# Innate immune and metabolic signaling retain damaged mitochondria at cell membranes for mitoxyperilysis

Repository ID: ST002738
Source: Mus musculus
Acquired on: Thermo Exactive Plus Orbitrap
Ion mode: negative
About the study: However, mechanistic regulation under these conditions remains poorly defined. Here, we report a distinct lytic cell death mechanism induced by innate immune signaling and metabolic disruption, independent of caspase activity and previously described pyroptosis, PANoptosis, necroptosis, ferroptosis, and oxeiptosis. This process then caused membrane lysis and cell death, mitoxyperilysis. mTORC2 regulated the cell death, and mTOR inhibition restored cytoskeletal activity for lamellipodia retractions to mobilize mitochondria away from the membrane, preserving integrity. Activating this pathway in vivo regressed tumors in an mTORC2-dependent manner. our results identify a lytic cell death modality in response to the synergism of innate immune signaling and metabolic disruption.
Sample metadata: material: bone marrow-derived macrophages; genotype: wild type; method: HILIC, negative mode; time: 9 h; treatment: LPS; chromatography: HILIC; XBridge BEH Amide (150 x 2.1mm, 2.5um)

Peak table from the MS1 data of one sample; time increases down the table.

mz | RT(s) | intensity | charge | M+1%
819.618 | 611 | 6.6e4 | - | -
164.839 | 611 | 5.7e4 | - | -
384.090 | 611 | 4.5e4 | - | -
400.101 | 611 | 4.1e4 | - | -
202.054 | 614 | 2.2e5 | - | -
343.089 | 614 | 2.1e5 | 1 | 18
97.029 | 614 | 1.5e5 | - | -
115.076 | 614 | 9.1e4 | - | -
460.131 | 614 | 7.7e4 | - | -
146.025 | 614 | 7.3e4 | - | -
314.103 | 614 | 6.4e4 | - | -
201.077 | 614 | 5.7e4 | - | -
170.071 | 614 | 4.5e4 | - | -
113.061 | 614 | 4.4e4 | - | -
242.103 | 614 | 4.0e4 | - | -
141.092 | 614 | 4.0e4 | - | -
136.863 | 616 | 4.2e5 | - | -
765.572 | 616 | 3.1e5 | 1 | 48
424.155 | 616 | 2.2e5 | - | -
789.616 | 616 | 1.1e5 | - | -
763.556 | 616 | 5.9e4 | - | -
283.264 | 618 | 7.9e5 | 1 | 11
255.233 | 618 | 7.8e5 | 1 | 14
353.049 | 618 | 6.4e5 | - | -
473.218 | 618 | 5.0e5 | - | -
80.917 | 618 | 2.3e5 | - | -
78.919 | 618 | 1.8e5 | - | -
751.557 | 618 | 1.2e5 | 1 | 46
149.061 | 618 | 8.6e4 | - | -
165.056 | 618 | 7.6e4 | - | -
764.560 | 618 | 6.3e4 | - | -
773.538 | 618 | 5.6e4 | - | -
199.097 | 618 | 5.2e4 | - | -
853.459 | 618 | 4.6e4 | - | -
855.456 | 618 | 4.3e4 | - | -
687.544 | 621 | 9.6e5 | 1 | 44
735.523 | 621 | 4.2e5 | 1 | 40
795.499 | 621 | 4.0e5 | 1 | 40
831.590 | 621 | 2.2e5 | 1 | 41
445.212 | 621 | 1.0e5 | - | -
759.570 | 621 | 9.0e4 | - | -
390.170 | 621 | 6.4e4 | - | -
478.294 | 621 | 5.9e4 | - | -
276.004 | 621 | 5.1e4 | - | -
185.118 | 621 | 4.9e4 | - | -
175.097 | 621 | 4.7e4 | - | -
238.085 | 621 | 3.8e4 | - | -
239.034 | 621 | 3.7e4 | - | -
723.524 | 623 | 4.3e5 | 1 | 38
424.104 | 623 | 1.5e5 | - | -
747.567 | 623 | 1.4e5 | 1 | 46
169.087 | 623 | 9.0e4 | - | -
460.081 | 623 | 6.2e4 | - | -
348.156 | 623 | 3.9e4 | - | -
709.508 | 626 | 1.0e6 | 1 | 39
733.553 | 626 | 2.0e5 | 1 | 43
206.082 | 626 | 7.5e4 | - | -
410.152 | 626 | 7.5e4 | - | -
213.017 | 626 | 4.3e4 | - | -
141.017 | 628 | 6.4e5 | 1 | 3
448.307 | 628 | 5.6e5 | 1 | 28
251.092 | 628 | 1.9e5 | - | -
374.175 | 628 | 1.1e5 | - | -
659.513 | 628 | 8.1e4 | 1 | 40
323.107 | 628 | 7.0e4 | - | -
300.067 | 628 | 6.1e4 | - | -
354.270 | 628 | 4.3e4 | - | -
204.043 | 631 | 8.8e5 | 1 | 8
96.922 | 631 | 6.7e5 | - | -
261.091 | 631 | 3.5e5 | - | -
329.190 | 631 | 1.2e5 | 1 | 22
122.061 | 631 | 1.1e5 | - | -
172.098 | 631 | 1.0e5 | - | -
240.028 | 631 | 9.3e4 | - | -
484.283 | 631 | 7.5e4 | - | -
520.376 | 631 | 4.9e4 | - | -
135.031 | 631 | 4.8e4 | - | -
258.055 | 631 | 3.7e4 | - | -
138.056 | 633 | 3.4e5 | - | -
449.174 | 633 | 2.4e5 | - | -
492.345 | 633 | 2.1e5 | 1 | 25
227.067 | 633 | 2.0e5 | - | -
151.059 | 633 | 1.6e5 | - | -
111.020 | 633 | 1.2e5 | - | -
228.944 | 633 | 1.0e5 | - | -
219.087 | 633 | 7.3e4 | - | -
542.337 | 633 | 5.6e4 | - | -
166.051 | 636 | 6.1e5 | - | -
896.592 | 636 | 1.6e5 | 1 | 66
406.198 | 636 | 1.2e5 | - | -
832.516 | 636 | 9.5e4 | - | -
442.175 | 636 | 6.9e4 | - | -
449.249 | 636 | 4.3e4 | - | -
806.501 | 638 | 1.8e5 | - | -
893.559 | 638 | 8.8e4 | - | -
242.103 | 638 | 3.7e4 | - | -
810.532 | 640 | 1.1e6 | 1 | 46
249.063 | 640 | 1.0e6 | 1 | 10
166.018 | 640 | 5.7e5 | - | -
238.031 | 640 | 3.0e5 | - | -
847.651 | 640 | 1.7e5 | 1 | 62
449.204 | 640 | 1.6e5 | 1 | 30
895.574 | 640 | 1.4e5 | - | -
867.543 | 640 | 1.4e5 | - | -
838.564 | 640 | 1.1e5 | 1 | 72
463.264 | 640 | 7.0e4 | - | -
819.618 | 640 | 6.2e4 | 1 | 47
229.029 | 640 | 5.9e4 | - | -
821.634 | 640 | 5.6e4 | 1 | 47
227.202 | 640 | 5.0e4 | - | -
245.093 | 640 | 4.1e4 | - | -
206.049 | 640 | 4.1e4 | - | -
812.548 | 643 | 8.3e5 | 1 | 56
869.559 | 643 | 2.9e5 | 1 | 48
871.575 | 643 | 1.7e5 | 1 | 63
782.501 | 643 | 1.6e5 | 1 | 56
514.306 | 643 | 1.6e5 | - | -
578.302 | 643 | 1.5e5 | - | -
164.839 | 643 | 1.5e5 | - | -
74.024 | 643 | 1.1e5 | - | -
522.273 | 643 | 1.1e5 | - | -
228.043 | 643 | 9.1e4 | - | -
462.257 | 643 | 6.7e4 | - | -
897.555 | 643 | 6.2e4 | - | -
580.318 | 643 | 5.1e4 | - | -
798.532 | 643 | 4.4e4 | - | -
158.082 | 645 | 5.1e5 | 1 | 8
784.517 | 645 | 3.6e5 | 1 | 46
881.522 | 645 | 2.7e5 | 1 | 54
157.123 | 645 | 2.7e5 | - | -
843.544 | 645 | 1.0e5 | - | -
586.365 | 645 | 6.5e4 | - | -
899.569 | 645 | 5.2e4 | - | -
761.585 | 648 | 1.1e6 | 1 | 47
758.501 | 648 | 6.9e5 | 1 | 37
687.544 | 648 | 3.2e5 | 1 | 43
450.299 | 648 | 3.2e5 | - | -
871.538 | 648 | 2.5e5 | 1 | 68
293.114 | 648 | 1.3e5 | - | -
855.507 | 648 | 1.1e5 | - | -
735.523 | 648 | 9.9e4 | - | -
772.517 | 648 | 8.4e4 | - | -
845.560 | 648 | 5.1e4 | - | -
252.087 | 650 | 4.7e5 | 1 | 11
873.554 | 650 | 2.1e5 | 1 | 45
524.278 | 650 | 1.7e5 | - | -
554.302 | 650 | 1.2e5 | - | -
723.523 | 650 | 1.1e5 | 1 | 46
157.087 | 650 | 8.8e4 | - | -
800.548 | 650 | 6.1e4 | - | -
485.068 | 650 | 4.2e4 | - | -
176.039 | 653 | 1.1e6 | 1 | 4
582.378 | 653 | 9.9e5 | 1 | 26
500.278 | 653 | 3.4e5 | - | -
449.173 | 653 | 3.4e5 | 1 | 27
341.197 | 653 | 3.1e5 | 1 | 24
494.241 | 653 | 2.6e5 | - | -
746.499 | 653 | 2.5e5 | 1 | 40
709.508 | 653 | 2.2e5 | 1 | 46
293.175 | 653 | 2.0e5 | 1 | 19
847.575 | 653 | 1.9e5 | 1 | 44
616.293 | 653 | 1.8e5 | - | -
508.340 | 653 | 1.7e5 | - | -
814.564 | 653 | 1.7e5 | 1 | 44
597.304 | 653 | 1.5e5 | 1 | 40
159.066 | 653 | 1.4e5 | - | -
98.061 | 653 | 1.4e5 | - | -
143.108 | 653 | 1.4e5 | - | -
233.028 | 653 | 1.3e5 | - | -
158.939 | 653 | 1.1e5 | - | -
171.139 | 653 | 1.0e5 | - | -
353.049 | 653 | 9.4e4 | - | -
129.092 | 653 | 8.5e4 | - | -
274.007 | 653 | 8.3e4 | - | -
289.087 | 653 | 8.2e4 | - | -
602.302 | 653 | 6.9e4 | - | -
473.218 | 653 | 6.8e4 | - | -
265.148 | 653 | 6.0e4 | - | -
846.508 | 653 | 5.8e4 | - | -
329.152 | 653 | 5.4e4 | - | -
699.499 | 653 | 4.4e4 | - | -
314.172 | 653 | 4.3e4 | - | -
260.132 | 653 | 4.0e4 | - | -
774.533 | 655 | 4.4e5 | 1 | 49
847.539 | 655 | 3.6e5 | 1 | 49
580.362 | 655 | 2.7e5 | 1 | 35
821.557 | 655 | 2.5e5 | 1 | 40
875.570 | 655 | 1.8e5 | 1 | 54
75.008 | 655 | 1.8e5 | - | -
215.051 | 655 | 1.6e5 | - | -
233.154 | 655 | 1.6e5 | - | -
171.103 | 655 | 1.0e5 | - | -
819.542 | 655 | 8.9e4 | - | -
831.506 | 655 | 7.9e4 | - | -
704.453 | 655 | 6.5e4 | 1 | 54
196.028 | 655 | 5.1e4 | - | -
104.043 | 655 | 4.6e4 | - | -
803.567 | 655 | 4.2e4 | - | -
818.475 | 655 | 4.0e4 | - | -
730.469 | 655 | 3.8e4 | - | -
